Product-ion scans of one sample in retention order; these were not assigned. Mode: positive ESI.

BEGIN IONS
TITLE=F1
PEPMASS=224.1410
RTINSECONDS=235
165.0551 999
121.0648 362
93.0702 292
101.9523 153
166.0579 152
97.9688 114
79.0534 100
141.9613 58
119.0483 56
163.0727 43
END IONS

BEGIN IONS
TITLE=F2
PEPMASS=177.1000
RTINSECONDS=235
98.9618 999
137.9645 384
149.0237 302
139.9888 210
96.0570 200
97.9936 198
135.1171 194
139.0004 182
95.9737 172
95.0867 169
END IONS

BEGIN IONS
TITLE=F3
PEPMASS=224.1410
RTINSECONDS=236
165.0551 999
93.0697 368
121.0648 328
101.9507 155
97.9691 144
166.0592 106
141.9586 89
91.0539 59
94.0735 54
79.0529 53
END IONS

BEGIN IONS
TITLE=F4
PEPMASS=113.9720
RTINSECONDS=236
77.0404 999
59.0728 659
74.0970 465
77.0337 431
70.0641 409
71.0319 398
90.0436 384
72.9358 360
97.0411 330
92.0007 307
END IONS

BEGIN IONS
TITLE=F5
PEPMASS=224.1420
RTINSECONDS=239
165.0552 999
93.0704 296
121.0645 264
101.9515 174
166.0565 124
97.9692 110
141.9586 65
79.0555 59
142.9784 55
94.0727 55
END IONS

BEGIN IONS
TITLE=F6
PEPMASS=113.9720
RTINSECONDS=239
77.0390 999
89.0382 552
91.0641 518
72.9981 394
59.0739 306
90.0430 241
92.0645 226
77.0754 175
91.9293 175
58.0659 146
END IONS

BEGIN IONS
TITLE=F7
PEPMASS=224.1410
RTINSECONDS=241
165.0556 999
93.0705 307
121.0647 258
101.9502 126
166.0581 121
97.9691 120
79.0540 79
119.0517 54
141.9621 48
END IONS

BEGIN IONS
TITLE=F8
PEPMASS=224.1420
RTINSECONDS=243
165.0551 999
93.0699 358
121.0658 196
166.0575 99
101.9512 98
79.0539 72
END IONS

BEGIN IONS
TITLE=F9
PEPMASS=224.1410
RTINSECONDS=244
165.0554 999
121.0653 309
93.0698 225
101.9507 123
166.0588 108
79.0544 53
97.9686 45
119.0478 40
END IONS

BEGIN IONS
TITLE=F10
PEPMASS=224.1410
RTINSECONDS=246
165.0555 999
121.0660 384
93.0700 280
101.9503 183
79.0539 91
97.9691 73
166.0602 56
END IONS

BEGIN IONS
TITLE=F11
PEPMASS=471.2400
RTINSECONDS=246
287.0497 999
304.0050 913
335.0888 524
317.0163 498
149.0950 483
163.0714 442
377.0718 394
139.0435 382
167.0300 369
269.1193 357
END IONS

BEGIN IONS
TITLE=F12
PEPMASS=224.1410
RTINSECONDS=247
165.0555 999
121.0657 334
93.0700 308
79.0540 89
119.0502 81
101.9508 81
166.0603 79
97.9694 67
122.0692 50
91.0526 44
END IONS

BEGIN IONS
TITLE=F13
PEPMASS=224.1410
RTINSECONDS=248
165.0553 999
93.0703 398
121.0654 254
101.9504 152
79.0546 103
166.0566 99
97.9691 87
141.9594 50
END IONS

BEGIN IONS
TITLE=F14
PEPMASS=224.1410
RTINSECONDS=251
165.0554 999
93.0703 350
121.0653 241
101.9508 154
97.9687 107
166.0587 88
79.0545 83
141.9601 68
119.0499 53
182.9628 46
END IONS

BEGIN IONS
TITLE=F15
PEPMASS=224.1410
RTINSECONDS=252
165.0551 999
93.0699 351
121.0644 278
101.9510 205
97.9697 123
166.0564 95
79.0546 58
141.9592 50
58.0656 44
END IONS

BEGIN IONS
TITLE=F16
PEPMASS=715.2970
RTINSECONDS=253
221.1170 999
175.1036 384
541.1724 355
371.1498 317
139.0391 221
233.1214 159
222.1189 123
301.0700 100
163.0402 98
542.1867 81
END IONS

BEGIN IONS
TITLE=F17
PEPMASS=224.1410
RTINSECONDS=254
165.0558 999
93.0702 275
121.0663 224
101.9502 141
166.0583 98
79.0550 75
125.0966 60
97.9700 58
141.9594 53
171.1019 45
END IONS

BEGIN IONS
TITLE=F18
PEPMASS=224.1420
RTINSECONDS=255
165.0559 999
93.0701 271
101.9498 186
121.0655 185
167.0614 87
195.0544 85
166.0600 82
97.9701 65
141.9605 52
79.0550 48
END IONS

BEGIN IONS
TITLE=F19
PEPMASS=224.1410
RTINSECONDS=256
165.0554 999
93.0705 407
121.0658 348
101.9504 204
79.0543 113
97.9690 113
166.0565 112
167.0658 94
141.9605 86
122.0668 45
END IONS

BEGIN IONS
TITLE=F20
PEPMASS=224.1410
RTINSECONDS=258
165.0561 999
121.0651 363
93.0711 359
101.9512 246
97.9692 126
79.0550 89
166.0588 88
141.9595 67
91.0550 55
119.0482 52
END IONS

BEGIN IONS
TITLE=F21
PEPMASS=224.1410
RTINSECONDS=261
165.0547 999
93.0702 288
121.0653 238
101.9509 206
166.0579 128
79.0528 98
141.9576 57
167.0710 57
97.9696 55
60.0833 44
END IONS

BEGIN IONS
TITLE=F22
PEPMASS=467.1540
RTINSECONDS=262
163.0394 999
131.0500 794
319.0830 529
287.0895 161
164.0435 117
132.0538 88
317.1027 77
320.0847 77
165.0564 43
END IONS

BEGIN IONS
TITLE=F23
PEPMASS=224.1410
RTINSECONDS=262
165.0550 999
93.0702 272
121.0647 263
101.9496 203
166.0578 111
141.9584 97
79.0551 65
97.9696 57
141.9381 40
END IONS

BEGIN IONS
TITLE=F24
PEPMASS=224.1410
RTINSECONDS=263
165.0559 999
93.0716 385
121.0644 348
101.9503 282
166.0570 92
97.9695 83
79.0529 71
137.9657 56
119.0507 54
141.9592 46
END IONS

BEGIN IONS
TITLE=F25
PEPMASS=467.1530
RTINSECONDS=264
163.0373 999
319.0794 652
321.0621 578
131.0455 482
131.0540 312
467.1464 191
234.9215 185
429.1130 151
287.0958 141
164.0440 117
END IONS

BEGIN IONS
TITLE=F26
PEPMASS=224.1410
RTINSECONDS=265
165.0554 999
93.0712 389
121.0658 254
101.9502 210
166.0599 114
97.9693 103
119.0484 95
79.0533 84
141.9576 57
167.0698 56
END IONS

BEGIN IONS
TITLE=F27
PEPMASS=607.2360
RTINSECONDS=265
303.0523 999
184.0702 604
139.0389 564
410.1391 357
153.0204 313
351.1646 301
409.1338 287
411.1462 287
525.5905 235
275.2080 233
END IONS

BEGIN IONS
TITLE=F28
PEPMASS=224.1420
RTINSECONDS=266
165.0557 999
93.0709 336
121.0666 288
101.9503 206
97.9690 113
166.0606 101
58.0648 57
94.0721 53
138.9731 42
END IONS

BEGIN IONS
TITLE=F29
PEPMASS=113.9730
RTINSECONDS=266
77.0372 999
77.0448 510
90.0026 259
58.0650 258
89.0352 235
91.0032 227
59.0712 122
END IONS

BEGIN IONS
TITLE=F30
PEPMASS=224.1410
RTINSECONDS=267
165.0555 999
93.0698 295
121.0657 264
101.9527 222
166.0591 162
79.0541 117
119.0496 85
97.9700 82
END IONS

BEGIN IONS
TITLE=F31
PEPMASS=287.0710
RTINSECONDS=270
139.0421 999
167.0388 495
123.0449 489
245.1189 457
249.0507 454
273.1827 321
261.1227 299
161.0975 296
203.9957 264
207.0685 244
END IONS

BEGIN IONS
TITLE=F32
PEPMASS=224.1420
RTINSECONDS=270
165.0555 999
93.0705 306
121.0650 273
101.9514 181
166.0582 76
167.0705 63
79.0552 62
97.9699 59
END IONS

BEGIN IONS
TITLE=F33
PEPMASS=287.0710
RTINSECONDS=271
139.0421 999
273.1815 312
249.0526 246
165.0558 236
187.0699 208
119.0852 199
210.0175 187
245.1452 173
245.0910 167
249.0391 162
END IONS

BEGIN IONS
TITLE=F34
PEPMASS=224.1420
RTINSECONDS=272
165.0553 999
93.0707 377
121.0648 277
101.9510 211
166.0609 92
97.9700 49
79.0534 46
END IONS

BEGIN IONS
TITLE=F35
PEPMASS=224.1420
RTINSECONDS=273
165.0549 999
93.0710 312
121.0648 254
101.9496 151
166.0594 100
79.0539 83
119.0487 70
94.0734 63
122.0687 50
END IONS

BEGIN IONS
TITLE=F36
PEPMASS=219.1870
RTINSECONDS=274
203.1438 999
204.1472 180
119.0501 114
136.9314 77
178.1263 72
163.0373 45
133.1008 40
END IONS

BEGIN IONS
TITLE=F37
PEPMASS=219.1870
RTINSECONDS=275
203.1435 999
136.9333 158
204.1478 132
178.1231 119
119.0497 113
121.1000 94
161.1291 62
163.0402 56
119.0862 53
END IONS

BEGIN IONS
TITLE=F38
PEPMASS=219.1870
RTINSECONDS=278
203.1413 999
119.0483 893
178.1237 813
136.9315 688
163.0394 333
93.0690 315
204.1440 251
142.0661 195
134.9559 189
149.0598 102
END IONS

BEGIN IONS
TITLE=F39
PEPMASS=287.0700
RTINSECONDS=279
207.0802 999
139.0394 692
125.0032 475
123.0455 258
194.9818 242
249.0495 213
135.0829 195
67.0564 134
272.1763 133
147.0834 127
END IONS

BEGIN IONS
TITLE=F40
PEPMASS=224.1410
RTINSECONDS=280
165.0555 999
93.0704 391
121.0660 359
101.9520 268
79.0547 136
166.0564 132
97.9692 126
141.9346 58
94.0753 56
119.0481 50
END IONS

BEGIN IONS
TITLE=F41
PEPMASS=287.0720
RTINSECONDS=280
249.0485 999
139.0382 986
179.0908 519
247.0332 495
207.0807 480
147.0454 437
202.1655 321
273.1865 299
245.1164 273
191.0551 261
END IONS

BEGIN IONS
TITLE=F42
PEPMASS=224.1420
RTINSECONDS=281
165.0558 999
93.0702 376
121.0659 258
101.9508 252
208.1707 196
180.1732 168
166.0585 136
97.9697 91
95.0861 74
163.1497 63
END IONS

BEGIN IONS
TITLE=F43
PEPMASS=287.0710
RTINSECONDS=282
139.0384 999
123.1181 401
165.0514 391
241.0498 357
273.1853 306
120.1418 305
135.0823 302
173.1273 275
179.0368 255
249.0448 250
END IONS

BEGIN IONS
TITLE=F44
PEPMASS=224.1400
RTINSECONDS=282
165.0552 999
93.0700 281
121.0652 237
101.9505 200
166.0587 113
97.9689 91
79.0549 84
141.9610 61
119.0514 55
END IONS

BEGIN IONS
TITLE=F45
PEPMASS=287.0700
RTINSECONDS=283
139.0392 999
162.0574 551
164.0695 477
249.0476 323
123.0418 241
187.0125 215
170.9129 204
210.0889 203
167.0442 195
233.1666 195
END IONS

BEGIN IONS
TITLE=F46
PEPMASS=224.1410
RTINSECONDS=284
165.0546 999
93.0700 354
121.0650 314
101.9499 226
166.0569 144
79.0537 78
97.9697 71
137.9648 55
94.0736 54
168.0984 50
END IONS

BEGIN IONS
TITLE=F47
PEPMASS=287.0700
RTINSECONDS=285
139.0399 999
168.9169 284
149.8185 248
249.0536 228
165.0544 193
167.0387 185
249.1093 178
166.0229 172
249.1412 155
123.0480 153
END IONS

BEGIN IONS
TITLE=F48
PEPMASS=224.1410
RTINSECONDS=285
165.0555 999
121.0658 358
93.0704 349
101.9499 306
166.0587 139
79.0550 125
97.9684 54
119.0536 44
END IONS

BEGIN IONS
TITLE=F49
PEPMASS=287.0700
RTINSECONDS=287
139.0400 999
249.0517 387
209.1137 208
123.0473 197
273.1802 192
160.9770 191
214.0651 160
123.1179 143
140.0442 143
177.0518 143
END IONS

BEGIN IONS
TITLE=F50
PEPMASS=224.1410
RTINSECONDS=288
165.0548 999
93.0708 332
121.0652 255
101.9507 196
166.0574 131
97.9683 98
79.0546 80
141.9569 50
60.0792 44
94.0741 40
END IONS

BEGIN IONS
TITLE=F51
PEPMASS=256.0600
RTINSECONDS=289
194.0101 999
195.0121 127
196.0046 116
136.9324 68
END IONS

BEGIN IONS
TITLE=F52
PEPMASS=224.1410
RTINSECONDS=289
165.0552 999
93.0704 339
121.0649 243
101.9510 200
97.9678 83
166.0579 80
79.0552 64
END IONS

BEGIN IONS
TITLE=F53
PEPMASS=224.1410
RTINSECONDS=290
165.0556 999
121.0664 354
93.0709 327
101.9500 241
166.0602 133
79.0551 112
141.9602 65
97.9688 63
138.9746 60
60.0814 43
END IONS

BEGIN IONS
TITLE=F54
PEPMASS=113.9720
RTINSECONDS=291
77.0387 999
58.0657 859
82.9946 414
100.0292 289
72.9354 281
97.0268 273
93.9964 224
74.0047 211
72.0794 203
59.0756 195
END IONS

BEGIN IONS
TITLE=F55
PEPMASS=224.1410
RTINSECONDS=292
165.0549 999
121.0651 343
93.0714 284
101.9501 254
79.0559 139
166.0590 103
58.0648 50
97.9693 49
END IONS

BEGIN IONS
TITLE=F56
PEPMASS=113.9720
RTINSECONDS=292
77.0390 999
83.9944 349
58.0636 322
72.9356 243
89.0430 210
83.0875 90
END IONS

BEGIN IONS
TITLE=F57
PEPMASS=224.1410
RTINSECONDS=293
165.0559 999
93.0700 308
121.0663 235
101.9507 190
79.0537 96
166.0566 94
97.9702 66
119.0492 48
137.9656 42
END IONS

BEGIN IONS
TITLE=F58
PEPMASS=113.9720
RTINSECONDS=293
77.0361 999
86.0930 666
91.0543 535
59.0717 340
72.9362 313
74.9951 303
58.0629 252
105.9456 232
89.0365 222
73.0009 212
END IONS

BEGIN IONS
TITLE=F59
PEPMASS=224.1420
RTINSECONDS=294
165.0548 999
93.0709 362
121.0658 323
101.9506 239
79.0534 95
97.9688 91
142.9768 57
166.0602 54
138.9728 48
91.0541 45
END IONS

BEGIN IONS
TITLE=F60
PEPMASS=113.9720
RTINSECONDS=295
77.0377 999
73.9877 876
72.9370 824
58.0672 690
91.0034 421
59.0749 210
72.9961 184
71.9434 175
91.9955 175
92.9972 149
END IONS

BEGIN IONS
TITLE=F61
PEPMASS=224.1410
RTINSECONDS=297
165.0554 999
121.0658 251
93.0691 250
101.9502 218
166.0593 105
79.0540 62
119.0501 46
91.0548 46
END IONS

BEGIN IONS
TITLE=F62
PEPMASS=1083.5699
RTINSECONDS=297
625.1564 999
626.1565 216
979.4100 148
119.0509 130
273.0725 107
437.3517 106
481.0718 100
169.0500 91
927.4252 87
557.3972 83
END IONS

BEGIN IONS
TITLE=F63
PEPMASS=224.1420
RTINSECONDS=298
165.0554 999
121.0652 313
93.0699 282
101.9514 228
166.0584 152
119.0511 72
79.0549 56
58.0670 48
97.9689 44
END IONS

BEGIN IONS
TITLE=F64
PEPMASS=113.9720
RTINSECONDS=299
77.0389 999
72.9403 612
58.0671 345
77.0448 257
75.0132 232
69.0714 207
77.0264 188
99.0991 183
59.0711 173
89.9340 163
END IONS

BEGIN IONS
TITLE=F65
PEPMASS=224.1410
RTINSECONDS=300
165.0553 999
93.0704 385
121.0655 284
101.9503 208
166.0583 135
79.0556 96
141.9591 43
97.9692 42
END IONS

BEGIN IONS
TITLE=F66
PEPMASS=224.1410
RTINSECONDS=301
165.0545 999
93.0701 372
101.9499 216
121.0657 211
79.0553 104
166.0582 86
97.9685 55
119.0509 48
91.0519 46
141.9610 41
END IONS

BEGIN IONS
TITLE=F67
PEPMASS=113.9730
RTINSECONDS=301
77.0405 999
58.0643 477
59.0734 312
74.0950 148
72.0411 96
91.0575 89
72.9371 76
92.0010 68
51.0217 48
END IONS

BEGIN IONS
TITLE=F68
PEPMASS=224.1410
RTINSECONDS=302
165.0552 999
93.0701 301
121.0654 287
101.9500 261
166.0596 85
79.0540 67
119.0487 60
97.9682 51
END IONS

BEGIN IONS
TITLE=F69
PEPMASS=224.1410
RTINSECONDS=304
165.0545 999
121.0647 312
93.0709 248
101.9512 181
166.0598 117
97.9681 53
79.0543 52
END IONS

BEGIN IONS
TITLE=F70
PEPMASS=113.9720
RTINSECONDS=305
77.0405 999
74.0566 309
83.0131 237
58.0655 223
END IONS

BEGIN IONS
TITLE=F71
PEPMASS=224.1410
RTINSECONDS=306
165.0555 999
93.0708 301
101.9508 246
121.0645 236
166.0599 127
79.0536 86
119.0501 68
97.9684 66
142.9757 55
END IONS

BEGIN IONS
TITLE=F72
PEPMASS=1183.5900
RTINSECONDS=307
625.1572 999
626.1633 418
430.2418 257
949.3634 242
1122.2355 227
1055.9882 212
1139.4216 200
1130.0935 176
1165.4027 157
1014.8287 154
END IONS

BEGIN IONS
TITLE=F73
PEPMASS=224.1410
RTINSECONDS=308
165.0560 999
121.0656 358
93.0699 334
101.9512 285
166.0582 115
79.0543 59
138.9737 55
97.9689 51
119.0485 51
58.0646 48
END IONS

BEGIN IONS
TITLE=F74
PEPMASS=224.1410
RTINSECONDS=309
165.0549 999
93.0709 371
101.9502 235
121.0666 225
79.0545 84
142.9774 52
141.9588 46
122.0675 44
97.9694 44
166.0543 43
END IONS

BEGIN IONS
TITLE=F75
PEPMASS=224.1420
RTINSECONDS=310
165.0554 999
93.0702 388
121.0656 361
101.9496 272
187.1312 125
166.0577 95
79.0541 77
97.9721 55
119.0509 43
141.9598 42
END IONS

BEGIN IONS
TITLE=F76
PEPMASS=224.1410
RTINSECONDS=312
165.0550 999
187.1314 972
93.0709 306
121.0658 289
101.9506 195
186.1287 130
166.0596 126
182.1255 86
169.1207 83
79.0545 77
END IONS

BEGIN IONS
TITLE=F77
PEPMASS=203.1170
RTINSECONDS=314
124.9674 999
164.0653 817
121.0415 550
116.0520 497
176.0922 489
145.1024 441
115.9634 427
95.9535 392
121.9593 364
95.0857 348
END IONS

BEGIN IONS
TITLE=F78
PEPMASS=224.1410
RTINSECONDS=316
165.0552 999
93.0708 322
101.9506 241
121.0659 185
79.0553 94
166.0574 70
97.9681 48
END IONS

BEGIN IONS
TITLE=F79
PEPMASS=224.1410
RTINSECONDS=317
165.0554 999
93.0712 379
121.0655 307
101.9499 302
166.0566 121
79.0543 84
119.0519 50
97.9687 47
137.9642 45
91.0568 44
END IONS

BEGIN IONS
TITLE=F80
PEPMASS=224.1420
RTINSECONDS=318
165.0558 999
93.0702 342
101.9507 307
121.0659 270
166.0592 124
79.0549 83
142.9754 47
94.0739 46
END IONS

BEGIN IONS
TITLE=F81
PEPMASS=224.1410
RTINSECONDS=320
165.0550 999
93.0708 407
121.0661 383
101.9502 249
166.0600 122
79.0548 94
182.9602 55
137.9643 43
142.9779 42
END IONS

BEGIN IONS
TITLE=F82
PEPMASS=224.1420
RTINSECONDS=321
165.0553 999
93.0702 357
101.9506 284
121.0657 278
166.0572 71
119.0509 66
94.0752 54
79.0551 50
142.9790 47
58.0656 46
END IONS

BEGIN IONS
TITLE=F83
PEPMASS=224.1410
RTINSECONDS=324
165.0551 999
101.9508 275
93.0704 268
121.0652 244
207.0323 214
79.0537 82
166.0571 67
208.0318 58
119.0545 47
END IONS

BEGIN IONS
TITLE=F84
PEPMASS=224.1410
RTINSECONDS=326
165.0557 999
121.0654 316
93.0699 304
101.9501 223
166.0603 146
79.0560 83
208.0308 45
207.0336 41
END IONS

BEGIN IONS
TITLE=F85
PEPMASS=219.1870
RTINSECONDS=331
203.1427 999
204.1511 122
178.1249 112
163.0383 94
119.0478 93
133.1042 81
136.9341 74
161.0944 52
161.1311 43
204.1381 43
END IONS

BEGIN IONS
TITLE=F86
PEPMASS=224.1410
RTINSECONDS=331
165.0561 999
100.1131 548
101.9511 268
93.0706 264
121.0656 262
166.0606 103
143.1195 99
79.0546 86
83.0855 82
END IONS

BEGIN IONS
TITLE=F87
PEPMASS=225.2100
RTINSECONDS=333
100.1128 999
143.1187 280
83.0859 128
165.0560 112
101.1149 93
101.9506 57
END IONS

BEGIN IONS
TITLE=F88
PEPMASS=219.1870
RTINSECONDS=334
203.1429 999
178.1255 584
136.9303 484
119.0489 341
163.0375 290
133.1019 149
92.0490 109
177.1591 108
159.1155 104
107.0506 89
END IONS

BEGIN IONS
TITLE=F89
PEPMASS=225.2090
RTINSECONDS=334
100.1130 999
165.0541 509
143.1180 234
101.9500 175
93.0705 161
83.0854 159
121.0640 146
166.0587 87
101.1151 77
79.0537 41
END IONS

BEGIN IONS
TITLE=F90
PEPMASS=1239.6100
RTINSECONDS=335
625.1619 999
626.1505 161
625.2032 140
637.4105 127
638.4088 108
133.0485 80
163.0605 69
479.3532 66
625.1194 66
437.3496 65
END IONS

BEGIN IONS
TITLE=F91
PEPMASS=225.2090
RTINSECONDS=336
165.0547 999
100.1135 736
101.9490 311
93.0701 240
143.1183 231
121.0648 197
166.0583 118
79.0540 102
83.0861 73
122.0693 69
END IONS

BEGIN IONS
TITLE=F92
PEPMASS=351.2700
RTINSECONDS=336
259.2064 999
147.1167 259
159.1169 194
149.1344 148
260.2080 129
175.1534 124
121.1032 122
103.0757 120
351.2703 117
161.1360 109
END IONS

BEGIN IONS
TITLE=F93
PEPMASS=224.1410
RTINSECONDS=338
165.0554 999
100.1116 312
93.0699 310
121.0656 283
101.9496 247
79.0546 128
143.1173 80
166.0546 79
142.9790 54
83.0854 47
END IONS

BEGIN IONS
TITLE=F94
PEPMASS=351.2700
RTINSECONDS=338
259.2054 999
260.2113 242
147.1180 210
241.1945 195
135.1165 176
161.1320 151
159.1159 122
121.1018 121
175.1496 120
149.1353 113
END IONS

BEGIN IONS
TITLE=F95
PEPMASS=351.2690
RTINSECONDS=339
259.2058 999
241.1950 295
147.1172 220
161.1319 205
135.1178 151
133.1017 130
175.1485 126
149.1319 125
185.1323 108
121.1011 108
END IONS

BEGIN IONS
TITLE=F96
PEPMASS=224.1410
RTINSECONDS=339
165.0557 999
121.0658 308
93.0706 253
101.9502 249
100.1124 223
166.0602 75
79.0537 65
143.1195 54
END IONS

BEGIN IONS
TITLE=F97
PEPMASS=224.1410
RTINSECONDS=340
165.0555 999
93.0706 303
121.0657 274
100.1129 254
101.9514 210
166.0584 98
79.0542 89
119.0498 79
143.1185 77
58.0661 46
END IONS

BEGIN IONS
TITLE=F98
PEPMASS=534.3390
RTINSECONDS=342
184.0744 999
185.0780 120
104.1070 92
518.3157 78
520.3441 69
END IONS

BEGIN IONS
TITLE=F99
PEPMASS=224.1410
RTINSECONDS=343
165.0555 999
93.0703 317
121.0668 212
101.9507 199
100.1108 158
79.0541 96
166.0573 94
120.0499 46
143.1170 46
END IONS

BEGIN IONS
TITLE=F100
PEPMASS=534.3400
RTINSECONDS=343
184.0742 999
104.1069 138
520.3408 63
185.0761 60
END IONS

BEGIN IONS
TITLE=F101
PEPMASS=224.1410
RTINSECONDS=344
165.0555 999
93.0693 381
121.0658 273
101.9511 179
100.1137 102
166.0579 61
119.0512 51
79.0537 50
143.1196 42
END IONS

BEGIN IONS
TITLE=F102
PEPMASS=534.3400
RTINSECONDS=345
184.0724 999
518.3248 765
104.1074 424
519.3247 240
104.1166 84
516.3035 80
185.0791 58
275.1957 48
351.2558 48
437.3455 42
END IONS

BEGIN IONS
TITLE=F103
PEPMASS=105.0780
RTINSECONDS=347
103.0549 999
79.0545 715
77.0401 660
78.0419 60
64.0207 50
END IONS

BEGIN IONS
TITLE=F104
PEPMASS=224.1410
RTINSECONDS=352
165.0551 999
93.0712 356
121.0656 206
101.9503 203
166.0607 104
100.1127 81
79.0551 65
91.0576 52
60.0810 52
143.1171 44
END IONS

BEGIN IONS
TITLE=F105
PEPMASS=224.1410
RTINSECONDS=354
165.0548 999
93.0708 303
121.0660 261
101.9499 250
100.1131 110
166.0581 104
79.0542 87
119.0499 54
122.0691 48
END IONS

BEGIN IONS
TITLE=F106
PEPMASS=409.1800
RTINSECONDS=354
150.1004 999
355.0518 982
203.1709 907
331.0143 731
328.1778 705
331.1523 688
254.1916 638
391.2730 613
321.2440 588
310.2754 564
END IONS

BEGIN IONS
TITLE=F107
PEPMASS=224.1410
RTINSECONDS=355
165.0552 999
93.0704 274
121.0653 255
101.9512 189
100.1136 110
166.0585 88
79.0543 62
142.9778 47
99.9703 46
119.0501 46
END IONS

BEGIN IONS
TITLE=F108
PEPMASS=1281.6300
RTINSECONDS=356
625.1587 999
679.4169 883
626.1630 403
339.0886 228
680.4273 173
601.3947 167
619.3879 154
541.3669 145
680.4012 123
419.3291 121
END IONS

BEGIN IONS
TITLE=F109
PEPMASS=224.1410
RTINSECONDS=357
165.0552 999
121.0656 320
93.0707 312
101.9496 169
166.0588 116
79.0552 82
100.1135 73
143.1160 43
119.0488 42
END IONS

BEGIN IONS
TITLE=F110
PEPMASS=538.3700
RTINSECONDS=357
520.3406 999
184.0734 345
104.1086 200
521.3416 188
437.3372 101
502.3273 101
522.3491 72
419.3356 50
END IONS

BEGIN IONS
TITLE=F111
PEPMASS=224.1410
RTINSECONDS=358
165.0551 999
93.0701 332
121.0657 311
101.9505 220
166.0567 79
79.0529 74
100.1137 62
119.0502 55
END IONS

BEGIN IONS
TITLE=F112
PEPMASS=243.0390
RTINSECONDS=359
153.9786 999
179.0637 993
114.9559 731
231.0666 701
162.0783 578
119.0503 561
180.0630 529
145.0963 505
105.0702 364
135.0117 349
END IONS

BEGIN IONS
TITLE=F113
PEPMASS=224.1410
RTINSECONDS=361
165.0558 999
93.0703 325
121.0658 259
101.9505 222
79.0553 117
166.0582 110
100.1130 92
119.0480 67
END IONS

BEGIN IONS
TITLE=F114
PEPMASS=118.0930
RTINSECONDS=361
91.0543 999
77.0397 650
92.0619 222
59.0715 211
58.0648 160
78.0444 157
100.0224 131
109.0661 74
76.9342 68
END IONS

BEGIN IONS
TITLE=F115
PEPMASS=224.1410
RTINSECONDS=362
165.0551 999
93.0707 383
121.0656 274
101.9502 227
100.1145 100
166.0574 73
119.0486 48
122.0668 41
79.0550 40
END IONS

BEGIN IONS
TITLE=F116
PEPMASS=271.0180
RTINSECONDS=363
72.0445 999
225.9483 138
165.9759 123
128.1092 120
105.0752 105
119.0477 79
227.9478 68
81.0666 64
231.0944 56
157.1059 52
END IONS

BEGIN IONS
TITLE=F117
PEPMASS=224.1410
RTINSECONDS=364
165.0555 999
93.0709 325
121.0659 258
101.9494 240
79.0557 103
166.0594 78
119.0512 40
58.0658 40
END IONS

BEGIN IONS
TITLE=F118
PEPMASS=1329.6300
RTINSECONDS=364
625.1589 999
727.4141 590
728.4233 299
626.1598 184
1327.6169 60
535.3667 54
627.1568 52
729.4196 52
END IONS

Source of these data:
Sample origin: Camellia sinensis
Run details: material: green tea
Study: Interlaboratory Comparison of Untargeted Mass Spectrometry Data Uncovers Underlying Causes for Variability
